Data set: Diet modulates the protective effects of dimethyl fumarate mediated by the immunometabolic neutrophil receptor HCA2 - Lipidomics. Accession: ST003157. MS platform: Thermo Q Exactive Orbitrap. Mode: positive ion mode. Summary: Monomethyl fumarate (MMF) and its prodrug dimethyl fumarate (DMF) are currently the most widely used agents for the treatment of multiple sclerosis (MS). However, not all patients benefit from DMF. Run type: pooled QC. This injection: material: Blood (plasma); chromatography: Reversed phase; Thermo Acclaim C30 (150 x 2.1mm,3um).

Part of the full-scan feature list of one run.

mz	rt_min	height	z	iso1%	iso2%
797.513	3.78	1.6e5	-	-	-
885.896	3.78	1.5e5	-	-	-
290.013	3.78	1.3e5	-	-	-
290.946	3.78	1.3e5	-	-	-
292.924	3.78	1.0e5	-	-	-
331.013	3.78	1.0e5	-	-	-
447.245	3.81	1.1e6	1	28	-
478.436	3.81	6.8e5	1	32	-
848.625	3.81	6.4e5	1	45	-
299.256	3.81	4.9e5	1	22	-
488.253	3.81	2.7e5	-	-	-
892.652	3.81	2.7e5	-	-	-
377.324	3.81	2.0e5	-	-	-
324.984	3.81	1.5e5	-	-	-
375.093	3.81	1.4e5	-	-	-
421.350	3.81	1.1e5	-	-	-
325.308	3.81	1.1e5	-	-	-
334.269	3.81	1.1e5	-	-	-
428.371	3.84	1.0e6	1	27	-
804.600	3.84	1.0e6	1	42	15
393.295	3.84	1.2e5	-	-	-
650.435	3.86	2.5e6	1	44	8
672.417	3.86	7.8e5	1	26	-
574.384	3.86	4.8e5	1	42	-
256.298	3.86	4.1e5	-	-	-
302.017	3.86	3.6e5	-	-	-
447.929	3.86	1.6e5	-	-	-
311.292	3.86	1.4e5	-	-	-
426.298	3.86	1.3e5	-	-	-
716.548	3.89	1.6e6	1	37	-
760.574	3.89	1.3e6	1	45	-
338.339	3.89	2.8e5	-	-	-
454.386	3.89	2.5e5	-	-	-
672.522	3.92	1.5e6	1	44	-
628.495	3.95	1.2e6	-	-	-
614.337	3.97	3.5e6	-	-	-
1139.534	3.97	1.9e6	1	77	-
913.332	3.97	1.4e6	1	42	-
563.327	3.97	1.3e6	-	-	-
869.368	3.97	1.0e6	1	62	-
524.409	4.00	5.1e6	1	30	-
524.400	4.00	3.9e6	-	-	-
1331.391	4.00	3.8e6	-	-	-
808.029	4.00	3.2e6	2	82	-
1085.679	4.00	2.5e6	1	36	-
891.349	4.00	2.3e6	1	39	-
1103.704	4.00	2.2e6	-	-	-
1128.672	4.00	1.6e6	1	52	-
1205.683	4.00	1.4e6	1	93	-
584.468	4.00	1.3e6	1	44	-
1073.743	4.04	3.4e6	1	53	-
1127.667	4.04	1.1e6	-	-	-
540.445	4.04	1.1e6	-	-	-
1161.518	4.04	7.6e5	-	-	-
604.309	4.04	7.2e5	-	-	-
562.324	4.06	4.8e6	-	-	-
1095.727	4.06	3.2e6	-	-	-
572.365	4.06	2.7e6	1	41	-
540.327	4.06	1.5e6	-	-	-
341.302	4.06	1.1e6	-	-	-
682.324	4.06	8.9e5	-	-	-
646.274	4.06	5.6e5	-	-	-
482.322	4.10	2.0e6	1	33	-
615.340	4.10	1.0e6	-	-	-
584.290	4.13	4.7e5	-	-	-
594.410	4.16	6.4e5	-	-	-
406.327	4.16	3.3e5	1	22	-
338.340	4.16	3.0e5	-	-	-
563.547	4.18	4.8e5	-	-	-
386.323	4.18	3.8e5	-	-	-
324.000	4.20	2.2e5	-	-	-
525.947	4.20	1.4e5	-	-	-
408.306	4.22	4.5e6	1	24	3
771.642	4.22	3.8e6	1	48	15
362.301	4.22	1.6e6	1	29	-
406.291	4.22	1.3e6	1	23	-
250.176	4.22	7.7e5	1	17	-
576.399	4.22	3.2e5	1	32	-
457.960	4.22	3.0e5	-	-	-
431.382	4.22	2.8e5	1	29	-
334.306	4.22	2.5e5	-	-	-
686.538	4.22	1.2e5	-	-	-
266.171	4.25	1.1e6	1	21	-
424.280	4.25	1.0e6	1	27	-
368.314	4.25	2.7e5	-	-	-
593.155	4.25	1.3e5	-	-	-
734.973	4.25	1.2e5	-	-	-
371.099	4.27	5.2e5	1	22	21
355.068	4.27	3.8e5	1	37	18
445.118	4.27	2.7e5	1	40	-
445.373	4.27	2.3e5	-	-	-
633.148	4.27	2.0e5	1	63	-
611.165	4.27	1.6e5	1	35	-
966.627	4.27	1.2e5	-	-	-
415.125	4.27	1.2e5	-	-	-
642.512	4.27	1.2e5	-	-	-
385.042	4.27	1.2e5	-	-	-
389.972	4.29	5.1e5	1	16	-
585.268	4.29	5.0e5	1	34	-
971.580	4.29	1.2e5	-	-	-
607.250	4.29	1.2e5	-	-	-
299.137	4.29	1.1e5	-	-	-
598.486	4.29	1.1e5	-	-	-
651.214	4.29	1.1e5	-	-	-
508.374	4.32	2.1e5	1	39	-
732.477	4.32	1.5e5	1	48	-
664.452	4.34	1.5e5	1	31	-
554.460	4.37	1.2e5	-	-	-
510.390	4.40	2.4e6	1	27	5
560.366	4.40	1.2e6	1	28	5
532.371	4.40	2.5e5	1	24	26
501.293	4.40	2.4e5	1	27	-
920.684	4.40	1.5e5	-	-	-
457.284	4.40	1.2e5	-	-	-
488.254	4.40	1.1e5	-	-	-
771.643	4.42	3.6e6	1	49	13
489.311	4.42	1.6e6	1	35	6
511.293	4.42	1.1e6	1	33	-
362.301	4.42	1.1e6	-	-	-
896.611	4.42	1.0e6	1	57	17
266.171	4.42	8.7e5	-	-	-
874.628	4.42	4.3e5	1	54	-
431.382	4.42	3.6e5	1	25	-
510.432	4.42	1.6e5	1	24	-
536.405	4.42	1.5e5	1	31	-
433.248	4.42	1.3e5	-	-	-
602.415	4.42	1.3e5	1	35	-
809.598	4.42	1.2e5	1	46	-
552.319	4.42	1.2e5	1	43	-
377.186	4.42	1.1e5	-	-	-
710.195	4.44	3.6e5	1	68	44
876.662	4.44	1.9e5	1	77	-
520.374	4.44	1.6e5	1	35	-
635.494	4.44	1.5e5	1	37	-
832.633	4.47	3.9e5	1	37	16
466.408	4.47	1.3e5	1	20	-
700.451	4.47	1.2e5	1	41	-
678.469	4.49	1.1e6	1	38	9
788.608	4.52	3.8e5	1	47	12
744.583	4.55	4.6e5	1	44	11
568.191	4.58	1.0e5	1	41	-
700.557	4.60	4.5e5	1	42	-
503.328	4.60	1.2e5	1	35	-
656.530	4.64	4.3e5	1	36	9
971.563	4.67	4.1e5	1	59	29
955.590	4.69	1.2e6	1	63	20
546.353	4.72	7.9e5	1	32	6
950.636	4.72	7.8e5	1	64	23
612.504	4.72	2.9e5	1	33	-
455.334	4.72	2.3e5	1	29	22
339.154	4.72	1.5e5	-	-	-
518.322	4.72	1.4e5	1	24	-
727.501	4.72	1.2e5	-	-	-
1029.676	4.72	1.0e5	1	56	-
790.558	4.75	1.2e5	1	49	-
568.478	4.77	2.6e5	1	33	-
284.294	4.77	1.7e5	1	16	-
600.399	4.79	4.1e5	1	31	-
574.383	4.81	1.7e6	1	30	6
641.462	4.81	3.8e5	1	38	-
515.310	4.81	2.8e5	1	26	-
578.417	4.84	1.0e6	1	35	9
644.425	4.84	8.5e5	1	37	8
524.451	4.84	2.0e5	1	29	-
507.365	4.84	1.3e5	1	34	-
642.371	4.84	1.1e5	-	-	-
534.391	4.84	1.0e5	-	-	-
622.443	4.87	2.7e6	1	35	7
413.265	4.87	6.1e5	1	25	-
702.212	4.87	5.6e5	1	65	49
619.480	4.87	4.6e5	1	34	11
379.281	4.87	3.7e5	1	23	-
667.477	4.89	1.2e5	1	46	-
645.495	4.91	3.0e5	1	43	-
480.425	4.91	1.9e5	1	33	-
393.296	4.95	3.1e6	1	24	3
371.314	4.95	1.7e5	1	24	-
409.270	4.95	1.7e5	1	25	-
412.320	4.95	1.6e5	1	29	-
763.604	4.95	1.3e5	1	60	-
436.338	4.95	1.1e5	-	-	-
788.543	4.95	1.0e5	1	46	-
381.296	4.98	1.6e5	-	-	-
1316.730	4.98	1.2e5	1	68	-
1011.614	5.00	5.1e5	1	58	22
1006.660	5.00	4.9e5	1	62	22
604.432	5.00	2.9e5	1	40	10
1027.589	5.00	1.6e5	1	79	30
473.317	5.02	8.0e5	1	32	5
495.298	5.02	4.2e5	1	30	-
368.424	5.02	3.4e5	1	26	-
552.308	5.05	4.7e5	1	30	-
647.256	5.05	4.6e5	1	35	6
579.269	5.05	3.9e5	1	32	-
511.281	5.05	3.9e5	1	36	-
999.575	5.05	3.7e5	1	64	26
878.265	5.05	3.5e5	1	40	14
715.244	5.05	2.0e5	1	35	-
511.375	5.05	1.8e5	1	38	-
369.350	5.05	1.8e5	1	30	-
783.231	5.05	1.5e5	-	-	-
856.284	5.05	1.5e5	1	47	-
1067.563	5.05	1.4e5	1	58	-
946.253	5.05	1.4e5	1	44	-
851.219	5.05	1.1e5	-	-	-
569.240	5.05	1.0e5	1	30	-
637.228	5.08	1.0e5	-	-	-
484.378	5.10	1.3e5	1	40	-
992.744	5.18	1.1e5	1	63	-
936.356	5.20	1.2e5	-	-	-
969.375	5.20	1.1e5	-	-	-
621.496	5.20	1.0e5	1	29	-
948.718	5.22	1.8e5	1	58	-
633.496	5.22	1.2e5	1	44	-
939.594	5.24	2.5e6	1	62	22
934.640	5.24	2.2e6	1	63	20
955.568	5.24	2.1e6	1	63	25
426.335	5.24	2.0e5	1	34	-
1004.645	5.24	1.1e5	-	-	-
904.692	5.26	2.9e5	1	50	-
969.628	5.26	1.2e5	-	-	-
642.209	5.28	2.5e5	1	57	42
1035.665	5.28	9.9e4	-	-	-
991.388	5.31	1.0e5	-	-	-
860.666	5.33	5.6e5	1	46	12
980.130	5.33	1.5e5	-	-	-
592.433	5.33	1.3e5	1	41	-
693.384	5.35	2.8e6	1	45	11
566.417	5.35	2.6e5	1	36	-
564.438	5.35	2.6e5	1	35	-
968.873	5.35	1.3e5	-	-	-
560.404	5.38	1.3e5	-	-	-
1002.143	5.38	1.2e5	-	-	-
979.880	5.38	1.2e5	2	101	-
946.859	5.38	1.1e5	2	93	-
991.136	5.38	1.1e5	2	126	-
538.422	5.40	7.9e5	1	32	5
816.640	5.40	6.5e5	1	45	13
424.320	5.40	2.0e5	1	33	-
1247.756	5.40	1.8e5	1	73	42
1003.151	5.40	1.5e5	-	-	-
1242.802	5.40	1.5e5	1	79	-
969.124	5.40	1.4e5	-	-	-
936.104	5.40	1.2e5	-	-	-
958.117	5.40	1.1e5	-	-	-
957.866	5.40	1.1e5	2	96	-
990.886	5.40	1.0e5	-	-	-
772.614	5.45	6.4e5	1	45	11
1014.157	5.45	1.5e5	-	-	-
992.396	5.47	1.5e5	-	-	-
728.588	5.52	7.2e5	1	42	11
992.145	5.52	1.5e5	-	-	-
552.196	5.52	1.4e5	1	52	32
776.232	5.55	1.6e5	1	67	56
981.389	5.55	1.3e5	-	-	-
970.382	5.55	1.2e5	-	-	-
970.132	5.57	1.7e5	-	-	-
947.867	5.59	1.7e5	2	76	-
958.874	5.59	1.7e5	2	76	-
991.893	5.59	1.5e5	-	-	-
948.119	5.59	1.4e5	2	67	-
936.608	5.59	1.3e5	2	113	-
935.853	5.59	1.0e5	-	-	-
684.562	5.62	7.1e5	1	40	8
969.880	5.62	1.8e5	-	-	-
936.861	5.62	1.5e5	2	68	-
980.634	5.62	1.4e5	2	121	-
612.163	5.62	1.1e5	1	56	41
915.100	5.62	1.0e5	-	-	-
925.855	5.64	1.3e5	2	64	-
925.602	5.64	1.1e5	2	119	-
959.125	5.66	1.8e5	-	-	-
947.615	5.66	1.3e5	-	-	-
640.536	5.68	5.2e5	1	38	9
651.384	5.68	2.0e5	1	38	-
774.564	5.68	1.5e5	1	50	-
624.447	5.68	1.3e5	1	36	-
925.098	5.70	1.0e5	-	-	-
737.481	5.73	1.1e5	-	-	-
647.512	5.75	2.7e6	1	39	9
755.560	5.75	1.0e6	1	42	14
782.497	5.75	1.0e6	1	50	12
760.515	5.75	8.4e5	1	47	12
441.297	5.75	7.3e5	1	29	-
480.277	5.75	3.9e5	1	32	-
850.484	5.75	3.3e5	1	54	-
738.533	5.75	2.9e5	1	55	-
498.288	5.75	2.7e5	1	35	-
918.472	5.75	2.2e5	1	50	-
1149.480	5.75	1.2e5	1	48	-
840.456	5.75	1.0e5	-	-	-
669.494	5.79	1.9e6	1	37	8
596.509	5.79	3.8e5	1	39	-
988.653	5.79	2.5e5	1	41	-
462.267	5.79	1.5e5	-	-	-
511.375	5.79	1.0e5	-	-	-
610.420	5.79	1.0e5	-	-	-
650.475	5.81	4.8e6	1	37	8
672.457	5.81	2.0e6	1	38	9
776.579	5.81	2.7e5	1	44	-
798.563	5.81	2.5e5	1	51	-
740.444	5.81	1.5e5	-	-	-
651.402	5.81	1.4e5	-	-	-
822.569	5.81	1.4e5	1	46	-
855.313	5.81	1.3e5	2	68	-
855.564	5.81	1.3e5	2	70	-
986.645	5.81	1.2e5	3	99	-
820.547	5.81	1.1e5	1	52	-
882.079	5.81	1.1e5	-	-	-
823.047	5.81	1.1e5	-	-	-
316.188	5.81	1.0e5	-	-	-
338.341	5.84	4.1e6	1	24	3
675.676	5.84	3.4e6	1	48	13
695.509	5.84	5.1e5	1	39	10
321.314	5.84	2.6e5	-	-	-
844.306	5.84	2.1e5	1	38	-
419.315	5.84	2.0e5	1	29	-
517.344	5.84	1.7e5	-	-	-
844.557	5.84	1.7e5	1	49	32
772.548	5.84	1.4e5	1	38	-
913.600	5.84	1.2e5	-	-	-
535.396	5.84	1.2e5	1	33	-
475.296	5.84	1.1e5	-	-	-
789.022	5.84	1.1e5	-	-	-
606.449	5.86	1.3e6	1	35	7
360.323	5.86	1.1e6	1	23	-
673.527	5.86	9.9e5	1	42	10
628.431	5.86	3.7e5	1	39	-
697.658	5.86	3.3e5	1	55	-
488.394	5.86	3.0e5	1	37	-
493.349	5.86	2.8e5	1	37	-
1344.763	5.86	1.9e5	1	67	38
822.795	5.86	1.2e5	-	-	-
1366.745	5.86	1.2e5	1	86	-
866.319	5.86	1.1e5	1	58	-
877.576	5.86	1.0e5	2	65	-
552.483	5.89	3.2e5	1	36	-
833.300	5.89	2.0e5	2	55	-
834.054	5.89	1.2e5	2	83	-
866.569	5.92	1.3e5	-	-	-
665.496	5.92	1.3e5	-	-	-
822.540	5.92	1.2e5	-	-	-
602.415	5.94	4.4e5	1	34	-
990.667	5.94	2.9e5	1	66	-
995.621	5.94	2.1e5	1	67	25
822.293	5.94	1.5e5	1	72	-
580.433	5.97	2.5e6	1	31	6
800.028	5.97	1.1e5	-	-	-
1011.596	5.97	1.1e5	1	67	-
676.491	5.99	5.4e5	1	41	9
833.550	5.99	1.5e5	-	-	-
800.280	5.99	1.4e5	1	52	-
816.575	5.99	1.1e5	1	54	-
508.457	6.01	2.7e5	1	28	-
726.507	6.03	4.0e5	1	42	11
778.267	6.06	1.3e5	-	-	-
789.524	6.06	1.3e5	1	44	-
778.015	6.06	1.1e5	2	114	-
1047.023	6.06	1.0e5	1	89	-
800.782	6.06	1.0e5	2	74	-
1046.688	6.08	1.8e5	-	-	-
1002.997	6.08	1.6e5	-	-	-
800.531	6.08	1.4e5	1	52	-
1031.343	6.08	1.4e5	1	91	-
1231.763	6.10	6.6e5	1	79	37
1226.808	6.10	5.8e5	1	77	32
1247.738	6.10	4.1e5	1	83	40
1032.013	6.10	1.8e5	-	-	-
811.286	6.10	1.7e5	2	59	-
789.273	6.10	1.5e5	1	54	-
447.404	6.12	1.0e5	-	-	-
780.554	6.15	2.3e5	1	46	25
1001.993	6.15	2.0e5	3	166	-
1046.354	6.15	1.7e5	-	-	-
475.297	6.15	1.4e5	1	34	-
716.229	6.15	1.2e5	1	69	40
464.431	6.15	1.1e5	1	30	-
767.511	6.15	1.1e5	-	-	-
1242.803	6.15	1.0e5	-	-	-
987.318	6.17	2.5e5	3	140	-
1031.679	6.17	2.2e5	1	54	25
1016.668	6.17	1.9e5	3	134	-
649.528	6.17	1.9e5	1	34	-
1003.334	6.17	1.4e5	3	102	-
702.507	6.19	1.8e6	1	42	9
724.489	6.19	2.2e5	1	45	-
468.383	6.19	1.4e5	1	38	-
1018.009	6.19	1.3e5	3	101	-
1033.021	6.19	1.1e5	1	26	-
972.643	6.24	2.1e5	3	159	-
973.984	6.24	1.4e5	-	-	-
1004.006	6.24	1.0e5	-	-	-
661.528	6.26	3.9e5	1	40	7
988.996	6.26	1.4e5	1	44	-
989.331	6.26	1.2e5	-	-	-
683.510	6.26	1.1e5	1	46	-
943.292	6.29	2.0e5	3	145	-
774.565	6.31	2.2e5	1	46	-
973.312	6.33	2.7e5	1	59	15
957.967	6.33	2.2e5	3	134	-
